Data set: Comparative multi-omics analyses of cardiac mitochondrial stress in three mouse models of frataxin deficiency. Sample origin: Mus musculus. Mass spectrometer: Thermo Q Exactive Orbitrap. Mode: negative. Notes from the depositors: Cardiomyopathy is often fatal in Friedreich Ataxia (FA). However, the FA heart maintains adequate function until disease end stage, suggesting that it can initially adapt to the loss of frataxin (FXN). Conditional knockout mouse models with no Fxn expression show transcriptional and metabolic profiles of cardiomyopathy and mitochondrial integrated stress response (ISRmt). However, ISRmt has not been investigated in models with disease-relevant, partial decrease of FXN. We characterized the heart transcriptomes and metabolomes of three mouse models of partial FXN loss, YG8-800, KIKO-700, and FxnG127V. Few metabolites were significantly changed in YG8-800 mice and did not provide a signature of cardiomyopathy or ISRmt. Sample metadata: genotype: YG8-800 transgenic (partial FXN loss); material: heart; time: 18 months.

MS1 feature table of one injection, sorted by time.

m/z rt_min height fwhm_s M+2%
159.041 10.10 4.3e4 10 -
201.077 10.10 3.8e4 17 -
116.972 10.10 3.5e4 8 -
188.093 10.10 3.1e4 19 -
115.921 10.10 3.0e4 8 -
190.039 10.10 2.8e4 6 -
166.026 10.10 2.1e4 11 -
301.059 10.12 2.9e5 5 -
226.996 10.12 2.7e5 10 -
137.987 10.12 1.4e5 44 -
116.929 10.12 1.3e5 12 -
166.018 10.12 1.3e5 16 -
71.014 10.12 1.2e5 14 -
208.985 10.12 1.1e5 7 -
209.066 10.12 9.8e4 12 -
232.979 10.12 8.7e4 6 -
99.006 10.12 8.4e4 16 -
145.014 10.12 8.2e4 17 -
236.065 10.12 7.9e4 6 -
254.015 10.12 7.7e4 11 -
353.096 10.12 7.2e4 6 -
156.001 10.12 6.9e4 109 -
183.963 10.12 5.8e4 6 -
112.015 10.12 5.6e4 12 -
168.005 10.12 5.1e4 19 -
406.902 10.12 4.9e4 11 -
165.019 10.12 4.7e4 20 -
160.025 10.12 3.8e4 31 -
173.957 10.12 3.3e4 6 -
185.045 10.12 3.2e4 44 -
89.021 10.12 3.2e4 13 -
126.905 10.12 3.2e4 12 -
137.010 10.12 3.0e4 106 -
155.070 10.12 3.0e4 10 -
205.046 10.12 2.7e4 10 -
243.087 10.12 2.6e4 17 -
153.056 10.12 2.0e4 11 -
208.934 10.14 2.8e5 7 -
167.013 10.14 2.3e5 8 -
260.114 10.14 2.3e5 7 -
140.986 10.14 1.8e5 40 -
181.966 10.14 1.4e5 6 -
210.931 10.14 1.2e5 7 -
191.067 10.14 1.1e5 8 -
228.993 10.14 8.1e4 10 -
285.112 10.14 4.7e4 5 -
150.001 10.14 4.5e4 20 -
511.161 10.14 3.9e4 5 -
104.035 10.14 3.9e4 128 -
189.077 10.14 3.4e4 16 -
88.988 10.14 2.8e4 33 -
168.041 10.14 2.5e4 12 -
79.957 10.16 2.0e5 6 -
226.039 10.16 1.7e5 10 -
194.906 10.16 1.6e5 10 -
273.000 10.16 1.2e5 7 -
235.953 10.16 1.1e5 7 -
418.000 10.16 1.1e5 6 -
161.057 10.16 8.6e4 10 -
123.969 10.16 7.9e4 16 -
298.972 10.16 7.3e4 5 -
86.025 10.16 6.9e4 60 -
286.978 10.16 6.5e4 8 -
136.991 10.16 6.1e4 64 -
392.040 10.16 5.6e4 6 -
375.950 10.16 5.4e4 5 -
215.056 10.16 4.2e4 17 -
212.979 10.16 3.3e4 22 -
179.020 10.16 3.2e4 8 -
195.906 10.16 3.1e4 6 -
174.954 10.16 2.6e4 6 -
163.004 10.16 2.5e4 19 -
116.043 10.16 2.5e4 17 -
162.077 10.16 2.4e4 8 -
190.026 10.16 2.4e4 17 -
127.034 10.16 2.3e4 10 -
165.067 10.16 2.2e4 13 -
136.026 10.16 2.0e4 8 -
630.121 10.18 9.1e4 6 -
505.106 10.18 8.3e4 6 -
299.969 10.18 7.7e4 7 -
543.016 10.18 7.2e4 5 -
245.114 10.18 6.7e4 8 -
396.018 10.18 6.6e4 6 -
272.008 10.18 5.1e4 7 -
523.029 10.18 3.8e4 6 -
182.046 10.18 2.6e4 19 -
118.005 10.18 2.3e4 16 -
521.033 10.20 2.1e5 8 -
300.039 10.20 9.7e4 39 -
127.999 10.20 7.9e4 20 -
620.087 10.20 4.4e4 6 -
106.041 10.20 3.8e4 15 -
396.005 10.20 3.1e4 6 -
177.032 10.20 2.8e4 10 -
152.046 10.20 2.8e4 22 -
401.946 10.20 2.7e4 6 -
253.217 10.20 2.3e4 22 -
92.034 10.20 2.2e4 10 -
771.062 10.22 1.0e5 7 -
646.048 10.22 9.4e4 6 -
372.971 10.22 6.8e4 7 -
152.996 10.22 3.4e4 8 -
180.030 10.22 3.1e4 10 -
113.061 10.22 2.9e4 13 -
870.116 10.22 2.6e4 5 -
108.020 10.22 2.5e4 7 -
148.040 10.22 2.3e4 8 -
294.993 10.24 2.5e5 18 -
370.058 10.24 2.4e5 10 -
316.034 10.24 8.5e4 11 -
896.077 10.24 8.2e4 7 -
293.997 10.24 6.8e4 20 -
160.061 10.24 5.7e4 29 -
136.891 10.24 5.0e4 6 -
316.981 10.24 5.0e4 7 -
151.999 10.24 4.4e4 20 -
413.071 10.24 4.1e4 6 -
334.992 10.24 3.3e4 7 -
256.236 10.24 2.8e4 10 -
134.895 10.26 1.6e5 12 -
140.072 10.26 1.2e5 22 -
320.092 10.26 1.1e5 10 -
164.000 10.26 6.0e4 10 -
445.107 10.26 5.2e4 8 -
176.046 10.26 2.9e4 12 -
266.019 10.28 5.4e4 20 -
344.968 10.28 3.4e4 6 -
239.004 10.30 7.1e4 9 -
133.052 10.30 7.0e4 171 -
151.051 10.30 6.0e4 136 -
119.038 10.30 5.3e4 19 -
260.044 10.32 1.1e5 11 -
303.058 10.32 8.5e4 6 -
182.032 10.32 8.3e4 17 -
999.610 10.32 8.2e4 15 -
202.108 10.32 2.2e4 6 -
936.602 10.34 1.5e5 15 -
278.056 10.34 8.1e4 7 -
279.053 10.36 1.9e5 9 -
811.588 10.38 1.8e5 13 20
123.673 10.38 1.5e5 12 -
128.007 10.38 1.5e5 13 -
874.596 10.38 1.3e5 8 -
124.343 10.38 1.2e5 14 -
97.125 10.38 3.3e4 12 -
106.981 10.40 2.1e5 12 -
113.055 10.40 1.7e5 53 -
81.953 10.40 1.6e5 9 -
503.043 10.40 1.6e5 6 -
753.076 10.40 1.2e5 9 -
121.039 10.40 8.9e4 15 -
83.234 10.40 4.3e4 7 -
628.058 10.40 4.0e4 5 -
166.014 10.40 3.9e4 21 -
122.025 10.41 2.0e5 142 -
253.013 10.41 1.2e5 11 -
125.966 10.41 8.5e4 12 -
252.015 10.41 3.9e4 12 -
937.601 10.43 1.5e5 16 -
93.972 10.43 1.0e5 6 -
205.071 10.43 9.2e4 12 -
875.594 10.47 1.6e5 5 -
153.019 10.47 8.4e4 68 -
119.037 10.47 5.7e4 5 -
394.102 10.49 1.6e5 12 -
304.071 10.49 1.2e5 8 -
101.072 10.49 1.1e5 9 -
103.004 10.49 1.0e5 28 -
207.044 10.49 8.9e4 13 -
115.921 10.49 7.8e4 7 -
401.130 10.49 6.0e4 9 -
214.048 10.51 2.7e5 9 -
466.123 10.51 2.2e5 8 -
403.555 10.51 1.5e5 11 -
283.030 10.51 1.4e5 9 -
107.025 10.51 9.9e4 11 -
200.997 10.51 8.9e4 8 -
145.017 10.53 2.1e5 10 -
256.050 10.53 1.7e5 10 -
228.099 10.53 1.0e5 6 -
124.999 10.53 9.5e4 12 -
182.986 10.53 8.0e4 8 -
244.987 10.53 7.3e4 10 -
97.041 10.53 5.5e4 13 -
138.031 10.53 5.0e4 40 -
521.033 10.55 2.9e5 7 -
503.112 10.55 2.8e5 10 -
415.103 10.55 2.7e5 8 -
272.089 10.55 2.2e5 7 -
771.062 10.55 1.1e5 6 -
646.048 10.55 1.1e5 7 -
167.043 10.55 6.6e4 6 -
125.900 10.55 3.8e4 15 -
356.149 10.55 3.1e4 8 -
313.113 10.57 2.3e5 7 -
133.014 10.57 2.2e5 23 -
335.095 10.57 1.1e5 15 -
543.016 10.57 9.4e4 6 -
396.018 10.57 9.1e4 7 -
286.978 10.57 8.9e4 10 -
290.088 10.57 8.8e4 10 -
288.120 10.57 8.0e4 10 -
460.109 10.57 5.1e4 5 -
401.946 10.57 4.6e4 5 -
208.057 10.57 4.3e4 5 -
115.051 10.57 3.0e4 9 -
418.000 10.59 1.9e5 7 -
439.055 10.59 1.1e5 6 -
183.035 10.59 1.0e5 12 -
433.113 10.59 6.7e4 12 -
482.193 10.59 5.4e4 6 -
489.194 10.59 5.2e4 7 -
316.981 10.59 3.9e4 17 -
417.061 10.59 3.6e4 5 -
456.086 10.59 3.5e4 9 -
202.026 10.59 3.2e4 11 -
221.984 10.59 3.0e4 8 -
182.032 10.59 2.8e4 6 -
146.013 10.59 2.7e4 15 -
176.035 10.59 2.5e4 10 -
122.976 10.61 2.7e5 19 -
173.082 10.61 1.4e5 11 -
319.027 10.61 1.3e5 9 -
116.929 10.61 9.4e4 12 -
357.178 10.61 6.1e4 9 -
350.017 10.61 5.8e4 9 -
235.990 10.61 4.3e4 9 -
564.997 10.61 3.7e4 5 -
279.077 10.61 3.3e4 9 -
155.071 10.61 3.1e4 51 -
169.087 10.61 3.0e4 11 -
203.020 10.63 1.4e5 9 -
324.016 10.63 1.1e5 13 -
94.981 10.63 9.7e4 15 -
235.953 10.63 9.0e4 7 -
99.006 10.63 7.1e4 15 -
375.950 10.63 5.6e4 6 -
345.998 10.63 5.6e4 6 -
299.969 10.63 5.4e4 9 -
205.017 10.63 5.1e4 7 -
298.972 10.63 4.8e4 7 -
326.065 10.63 4.4e4 9 -
178.051 10.63 2.9e4 12 -
180.041 10.63 2.5e4 11 -
271.105 10.63 2.5e4 12 -
177.048 10.63 2.2e4 11 -
343.124 10.65 2.9e5 11 -
194.906 10.65 2.3e5 11 -
432.129 10.65 1.8e5 12 -
183.963 10.65 1.2e5 11 -
328.962 10.65 4.8e4 7 -
150.001 10.65 4.7e4 24 -
195.906 10.65 4.5e4 9 -
116.935 10.65 4.2e4 19 -
406.120 10.65 4.0e4 9 -
164.994 10.65 3.7e4 18 -
406.902 10.65 3.6e4 11 -
148.015 10.65 2.7e4 13 -
177.032 10.65 2.6e4 10 -
155.010 10.65 2.3e4 12 -
122.025 10.67 2.0e5 35 -
284.941 10.67 9.8e4 6 -
305.011 10.67 6.8e4 6 -
112.972 10.67 3.7e4 9 -
288.909 10.67 2.6e4 5 -
808.170 10.67 2.5e4 6 -
101.036 10.67 2.4e4 13 -
144.045 10.67 2.4e4 12 -
165.067 10.67 2.0e4 6 -
308.099 10.69 2.2e5 16 -
184.061 10.69 1.7e5 36 -
455.108 10.69 8.7e4 7 -
372.970 10.69 6.7e4 12 -
138.971 10.69 5.7e4 16 -
278.043 10.69 5.4e4 7 -
291.044 10.69 3.5e4 7 -
912.131 10.69 3.5e4 7 -
934.112 10.69 3.1e4 6 -
135.020 10.69 2.3e4 11 -
140.072 10.72 2.1e5 41 -
166.029 10.72 2.0e5 11 -
105.960 10.72 1.8e5 236 -
167.023 10.72 1.5e5 12 -
809.098 10.72 1.2e5 9 -
189.005 10.72 1.1e5 9 -
127.999 10.72 1.1e5 45 -
140.986 10.72 1.1e5 21 -
293.997 10.72 7.2e4 15 -
350.114 10.72 6.7e4 7 -
132.043 10.72 5.8e4 12 -
215.056 10.72 5.7e4 30 -
334.991 10.72 4.9e4 6 -
149.988 10.72 3.1e4 14 -
112.023 10.72 2.7e4 15 -
169.062 10.72 2.5e4 9 -
182.009 10.72 2.4e4 10 -
390.981 10.74 7.9e4 9 -
169.020 10.74 5.0e4 12 -
330.919 10.74 4.4e4 21 -
210.044 10.74 4.4e4 12 -
778.019 10.74 3.7e4 5 -
126.905 10.74 3.1e4 15 -
232.046 10.74 2.3e4 13 -
159.041 10.76 2.2e5 30 -
300.039 10.76 1.2e5 40 -
137.987 10.76 1.1e5 22 -
354.956 10.76 6.2e4 9 -
720.060 10.78 2.9e5 19 -
173.009 10.78 2.5e5 26 -
115.004 10.78 2.0e5 20 -
135.895 10.78 1.5e5 22 -
214.996 10.78 1.3e5 19 -
118.918 10.78 1.2e5 26 -
132.868 10.78 8.0e4 11 -
189.077 10.78 7.5e4 21 -
239.140 10.78 6.7e4 99 -
142.998 10.78 6.4e4 33 -
88.988 10.78 6.3e4 27 -
150.019 10.78 4.9e4 57 -
226.103 10.78 4.8e4 11 -
169.834 10.78 4.4e4 16 -
167.837 10.78 4.1e4 13 -
140.046 10.78 3.2e4 31 -
128.010 10.78 3.2e4 39 -
210.983 10.78 2.9e4 17 -
276.978 10.80 2.8e5 11 -
146.046 10.80 1.4e5 24 -
226.012 10.80 1.1e5 18 -
722.058 10.80 1.1e5 21 -
201.077 10.80 1.0e5 8 -
160.061 10.80 7.4e4 17 -
206.030 10.80 6.3e4 17 -
258.968 10.80 6.2e4 9 -
245.114 10.80 5.7e4 11 -
203.092 10.80 5.4e4 10 -
137.892 10.80 5.1e4 21 -
131.957 10.80 4.5e4 12 -
217.083 10.80 4.0e4 16 -
216.088 10.80 3.3e4 15 -
191.010 10.80 2.9e4 10 -
215.033 10.82 2.3e5 11 -
273.109 10.82 1.4e5 8 -
273.101 10.82 1.2e5 13 -
258.065 10.82 1.1e5 11 -
264.109 10.82 9.9e4 13 -
207.015 10.82 9.7e4 35 -
245.043 10.82 8.6e4 12 -
190.036 10.82 8.4e4 18 -
217.030 10.82 7.8e4 11 -
321.049 10.82 6.3e4 11 -
186.052 10.82 6.0e4 7 -
426.022 10.82 4.9e4 7 -
238.128 10.82 4.6e4 16 -
71.014 10.82 4.6e4 37 -
305.099 10.82 4.3e4 12 -
228.009 10.82 4.3e4 20 -
214.012 10.82 4.3e4 18 -
210.034 10.82 4.1e4 17 -
83.014 10.82 3.8e4 19 -
220.083 10.82 3.7e4 39 -
124.991 10.82 3.7e4 31 -
137.940 10.82 3.6e4 15 -
171.041 10.82 3.4e4 16 -
109.029 10.82 2.6e4 20 -
73.570 10.84 2.5e5 12 -
166.975 10.84 2.4e5 20 -
181.039 10.84 1.8e5 8 -
116.046 10.84 1.5e5 7 -
260.089 10.84 1.3e5 8 -
73.569 10.84 1.1e5 12 -
188.093 10.84 1.1e5 11 -
166.039 10.84 9.5e4 7 -
213.017 10.84 8.7e4 8 -
432.117 10.84 8.2e4 10 -
244.023 10.84 7.9e4 11 -
542.070 10.84 7.7e4 7 -
152.023 10.84 7.7e4 6 -
77.566 10.84 7.2e4 8 -
317.064 10.84 6.3e4 8 -
174.041 10.84 5.1e4 26 -
73.681 10.84 4.7e4 12 -
182.022 10.84 4.6e4 5 -
320.092 10.84 4.2e4 5 -
302.082 10.84 4.1e4 6 -
166.018 10.84 4.0e4 32 -
184.986 10.84 3.7e4 15 -
139.999 10.84 3.2e4 56 -
169.062 10.84 3.1e4 39 -
321.130 10.86 2.9e5 7 -
92.928 10.86 2.6e5 16 -
229.083 10.86 2.6e5 8 -
246.057 10.86 2.5e5 16 -
275.054 10.86 2.3e5 10 -
77.567 10.86 1.6e5 10 -
174.947 10.86 1.5e5 8 -
324.123 10.86 1.2e5 8 -
154.869 10.86 1.1e5 13 -
469.123 10.86 9.9e4 6 -
248.054 10.86 9.2e4 16 -
